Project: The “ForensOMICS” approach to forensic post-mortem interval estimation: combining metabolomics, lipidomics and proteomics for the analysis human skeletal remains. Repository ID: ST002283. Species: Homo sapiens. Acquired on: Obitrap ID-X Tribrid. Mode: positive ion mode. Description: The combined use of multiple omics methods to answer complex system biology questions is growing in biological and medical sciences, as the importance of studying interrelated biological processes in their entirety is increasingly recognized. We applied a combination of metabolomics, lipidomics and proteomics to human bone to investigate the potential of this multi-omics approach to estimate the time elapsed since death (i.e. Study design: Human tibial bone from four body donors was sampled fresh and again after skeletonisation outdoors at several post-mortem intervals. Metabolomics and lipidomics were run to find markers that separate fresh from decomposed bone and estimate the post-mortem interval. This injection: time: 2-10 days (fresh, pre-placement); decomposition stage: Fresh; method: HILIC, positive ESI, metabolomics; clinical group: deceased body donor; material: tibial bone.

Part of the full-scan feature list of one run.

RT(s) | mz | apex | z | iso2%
623 | 546.2634 | 4.9e4 | - | -
624 | 144.9817 | 2.6e5 | - | -
624 | 287.2434 | 1.8e5 | 1 | -
624 | 328.2322 | 9.6e4 | - | -
624 | 689.4899 | 8.1e4 | - | -
624 | 416.2849 | 8.1e4 | - | -
624 | 192.1377 | 7.2e4 | - | -
624 | 414.2454 | 7.0e4 | 1 | -
624 | 173.4610 | 5.9e4 | - | -
624 | 382.2560 | 5.7e4 | - | -
624 | 643.4045 | 5.1e4 | - | -
624 | 125.9858 | 2.1e5 | - | -
624 | 307.1369 | 4.7e4 | - | -
626 | 285.1549 | 7.4e4 | - | -
628 | 287.2182 | 5.2e4 | - | -
631 | 246.1553 | 2.2e5 | 1 | -
631 | 356.1922 | 8.4e4 | - | -
631 | 317.1923 | 7.2e4 | - | -
634 | 125.9858 | 2.0e5 | - | -
634 | 836.0847 | 4.9e4 | - | -
635 | 501.2446 | 1.1e5 | 1 | -
640 | 280.0913 | 1.1e5 | - | -
640 | 283.1870 | 1.0e5 | 1 | -
640 | 281.1212 | 5.9e4 | - | -
642 | 147.0759 | 8.9e4 | - | -
643 | 130.0495 | 1.2e5 | - | -
643 | 191.0397 | 8.7e4 | - | -
643 | 285.2025 | 3.3e5 | 1 | -
644 | 125.9858 | 2.1e5 | - | -
648 | 144.9817 | 2.5e5 | - | -
648 | 125.9858 | 2.2e5 | - | -
648 | 118.0858 | 2.3e5 | - | -
648 | 173.4616 | 6.5e4 | - | -
649 | 379.2085 | 6.0e4 | - | -
650 | 173.4587 | 5.4e4 | - | -
651 | 303.8829 | 2.6e5 | - | -
651 | 494.8107 | 2.0e5 | - | -
651 | 471.7948 | 1.4e5 | - | -
651 | 470.8109 | 7.9e4 | - | -
651 | 132.0764 | 6.4e4 | - | -
652 | 139.9875 | 9.3e4 | - | -
652 | 558.2655 | 7.8e4 | 1 | -
652 | 521.7712 | 5.2e4 | - | -
652 | 186.9805 | 5.0e4 | - | -
652 | 306.8919 | 5.0e4 | - | -
652 | 202.1657 | 1.0e5 | - | -
653 | 118.0859 | 2.6e5 | - | -
654 | 130.1586 | 2.7e5 | - | -
657 | 125.9859 | 2.9e5 | - | -
657 | 184.9850 | 1.3e5 | - | -
657 | 143.9586 | 6.3e4 | - | -
657 | 140.9953 | 5.3e4 | - | -
658 | 131.1287 | 6.1e4 | - | -
665 | 220.1498 | 7.7e4 | 3 | -
666 | 125.9859 | 2.6e5 | - | -
671 | 118.0859 | 2.7e5 | - | -
672 | 259.1870 | 6.8e4 | - | -
673 | 125.9859 | 2.4e5 | - | -
678 | 220.9339 | 1.2e5 | - | -
682 | 189.1705 | 4.8e4 | - | -
685 | 125.9859 | 2.3e5 | - | -
688 | 118.0859 | 3.3e5 | - | -
688 | 711.5029 | 1.1e5 | - | -
688 | 791.5572 | 8.6e4 | - | -
688 | 726.5215 | 8.4e4 | - | -
688 | 689.9912 | 8.4e4 | - | -
688 | 284.2060 | 7.8e4 | - | -
688 | 813.5702 | 7.5e4 | - | -
688 | 756.0302 | 6.6e4 | - | -
688 | 734.0176 | 6.5e4 | - | -
696 | 125.9859 | 3.3e5 | - | -
696 | 118.0859 | 2.7e5 | - | -
696 | 696.4354 | 7.8e4 | - | -
696 | 416.2852 | 7.5e4 | - | -
696 | 240.1799 | 5.8e4 | - | -
696 | 534.0512 | 4.8e4 | - | -
696 | 740.4620 | 4.7e4 | 1 | -
699 | 152.9467 | 5.4e4 | - | -
702 | 748.5343 | 5.0e4 | - | -
704 | 118.0858 | 3.0e5 | - | -
704 | 712.0047 | 6.8e4 | - | -
704 | 477.3089 | 5.1e4 | - | -
710 | 476.3055 | 1.7e5 | - | -
710 | 372.2588 | 1.2e5 | - | -
710 | 173.4599 | 6.5e4 | - | -
710 | 504.3366 | 4.9e4 | - | -
711 | 343.8745 | 5.4e4 | - | -
716 | 174.1345 | 1.1e5 | - | -
725 | 471.7946 | 6.1e4 | - | -
730 | 494.8106 | 8.6e4 | - | -
731 | 118.0859 | 2.6e5 | - | -
735 | 118.0859 | 1.9e5 | - | -
737 | 303.8828 | 9.4e4 | - | -
740 | 118.0859 | 3.0e5 | - | -
744 | 139.9875 | 5.6e4 | - | -
751 | 164.9200 | 1.0e5 | - | -
751 | 226.8902 | 5.4e4 | - | -
752 | 287.8600 | 5.4e4 | - | -
753 | 118.0858 | 2.1e5 | - | -
755 | 403.8553 | 4.8e4 | - | -
